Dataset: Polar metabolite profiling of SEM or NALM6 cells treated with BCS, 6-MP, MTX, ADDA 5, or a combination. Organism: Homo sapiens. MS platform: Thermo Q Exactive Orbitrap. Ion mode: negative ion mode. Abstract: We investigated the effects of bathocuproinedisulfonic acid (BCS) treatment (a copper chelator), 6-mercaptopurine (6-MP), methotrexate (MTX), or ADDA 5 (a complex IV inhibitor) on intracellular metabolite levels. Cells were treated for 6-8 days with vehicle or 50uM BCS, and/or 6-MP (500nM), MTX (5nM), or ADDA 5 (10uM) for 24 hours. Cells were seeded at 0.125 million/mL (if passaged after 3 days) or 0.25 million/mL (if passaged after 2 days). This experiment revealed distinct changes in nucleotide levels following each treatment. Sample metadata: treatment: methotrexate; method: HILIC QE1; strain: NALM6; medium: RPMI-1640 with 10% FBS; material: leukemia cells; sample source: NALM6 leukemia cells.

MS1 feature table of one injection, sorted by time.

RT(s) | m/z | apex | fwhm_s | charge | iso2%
2 | 248.974 | 1.3e6 | 3 | - | -
5 | 103.004 | 7.5e5 | 13 | - | -
6 | 105.019 | 1.4e6 | 15 | - | -
8 | 80.965 | 1.2e6 | 13 | - | -
15 | 257.982 | 1.9e6 | 3 | 1 | 10
26 | 94.981 | 1.6e6 | 6 | - | -
26 | 136.040 | 8.8e5 | 7 | - | -
30 | 257.982 | 4.2e5 | 3 | - | -
33 | 106.996 | 8.1e5 | 16 | 1 | 5
33 | 395.969 | 6.2e5 | 10 | - | -
39 | 80.965 | 1.7e6 | 13 | - | -
39 | 257.982 | 5.4e5 | 5 | 1 | -
39 | 146.966 | 4.8e5 | 12 | - | -
42 | 85.004 | 1.6e6 | 28 | - | -
42 | 83.025 | 6.4e5 | 21 | - | -
45 | 128.035 | 3.2e6 | 51 | - | -
45 | 135.030 | 2.0e6 | 33 | - | -
45 | 105.019 | 1.6e6 | 28 | 1 | -
45 | 129.019 | 1.1e6 | 36 | - | -
45 | 129.031 | 6.4e5 | 91 | - | -
47 | 138.020 | 3.2e6 | 37 | - | -
48 | 80.965 | 1.5e6 | 15 | - | -
50 | 73.017 | 4.6e6 | 18 | - | -
56 | 76.988 | 3.3e6 | 23 | - | -
56 | 85.004 | 1.4e6 | 11 | - | -
56 | 103.004 | 9.6e5 | 66 | - | -
60 | 135.030 | 1.6e6 | 6 | - | -
62 | 87.009 | 5.8e5 | 94 | - | -
73 | 135.030 | 1.9e6 | 16 | - | -
75 | 74.025 | 1.0e6 | 82 | - | -
76 | 98.025 | 5.9e5 | 93 | - | -
80 | 94.981 | 3.9e6 | 26 | 1 | 3
83 | 394.966 | 3.9e6 | 53 | - | -
83 | 257.982 | 9.3e5 | 3 | 1 | 15
83 | 166.054 | 6.1e5 | 32 | - | -
83 | 122.036 | 4.4e5 | 39 | - | -
86 | 76.988 | 3.5e6 | 34 | - | -
86 | 85.004 | 1.7e6 | 44 | - | -
89 | 135.030 | 1.9e6 | 29 | 1 | -
93 | 80.965 | 2.1e6 | 13 | - | -
99 | 172.958 | 6.2e5 | 39 | - | -
106 | 111.020 | 5.1e5 | 87 | - | -
109 | 773.535 | 5.0e5 | 8 | - | -
110 | 788.547 | 4.1e6 | 5 | 1 | 11
110 | 654.304 | 3.8e6 | 3 | 1 | 5
110 | 484.306 | 2.8e6 | 6 | 1 | 6
110 | 80.965 | 2.4e6 | 11 | - | -
110 | 883.536 | 2.3e6 | 5 | 1 | -
110 | 747.520 | 2.0e6 | 6 | 1 | 24
110 | 760.515 | 2.0e6 | 5 | 1 | -
110 | 135.030 | 2.0e6 | 6 | - | -
110 | 766.541 | 1.9e6 | 5 | - | -
110 | 812.546 | 1.6e6 | 5 | 1 | -
110 | 786.531 | 1.5e6 | 5 | 1 | -
110 | 834.530 | 1.5e6 | 6 | - | -
110 | 835.535 | 1.4e6 | 5 | - | -
110 | 836.543 | 1.2e6 | 5 | 1 | -
110 | 861.551 | 1.2e6 | 6 | 1 | -
110 | 810.531 | 1.1e6 | 6 | 1 | -
110 | 534.303 | 9.7e5 | 5 | 1 | -
110 | 863.565 | 8.5e5 | 5 | 1 | -
110 | 819.520 | 8.1e5 | 6 | 1 | -
110 | 434.309 | 7.3e5 | 3 | - | -
110 | 857.520 | 7.3e5 | 6 | 1 | -
110 | 626.272 | 7.0e5 | 3 | 1 | -
110 | 366.971 | 6.9e5 | 73 | - | -
110 | 774.537 | 6.9e5 | 5 | - | -
110 | 750.546 | 6.7e5 | 5 | - | -
110 | 482.255 | 6.5e5 | 4 | 2 | -
110 | 117.019 | 6.4e5 | 77 | - | -
110 | 764.525 | 6.2e5 | 5 | - | -
110 | 833.520 | 6.0e5 | 5 | - | -
110 | 89.025 | 5.7e5 | 93 | - | -
110 | 746.512 | 5.6e5 | 5 | - | -
110 | 169.008 | 5.4e5 | 55 | - | -
110 | 200.998 | 5.4e5 | 91 | - | -
110 | 76.970 | 4.9e5 | 10 | - | -
110 | 456.275 | 4.6e5 | 3 | - | -
110 | 312.291 | 4.6e5 | 4 | - | -
110 | 465.306 | 4.4e5 | 3 | - | -
110 | 134.047 | 4.4e5 | 93 | - | -
110 | 100.986 | 4.1e5 | 13 | - | -
110 | 199.170 | 4.1e5 | 6 | - | -
110 | 175.025 | 4.1e5 | 83 | - | -
110 | 473.284 | 4.1e5 | 5 | 1 | -
110 | 282.281 | 3.9e5 | 6 | - | -
112 | 325.185 | 2.8e6 | 4 | 1 | -
112 | 311.169 | 1.9e6 | 9 | 1 | 5
112 | 485.993 | 1.6e6 | 4 | 1 | -
112 | 265.148 | 1.4e6 | 8 | - | -
112 | 381.012 | 1.3e6 | 4 | - | -
112 | 410.002 | 1.3e6 | 8 | - | -
112 | 281.249 | 1.2e6 | 4 | 1 | -
112 | 339.200 | 8.9e5 | 4 | 1 | -
112 | 297.154 | 7.3e5 | 10 | 1 | -
112 | 245.972 | 1.5e6 | 3 | - | -
112 | 227.202 | 6.7e5 | 4 | - | -
115 | 260.993 | 3.0e6 | 5 | 1 | 7
115 | 268.983 | 4.9e5 | 8 | - | -
117 | 364.987 | 7.3e6 | 5 | 1 | 9
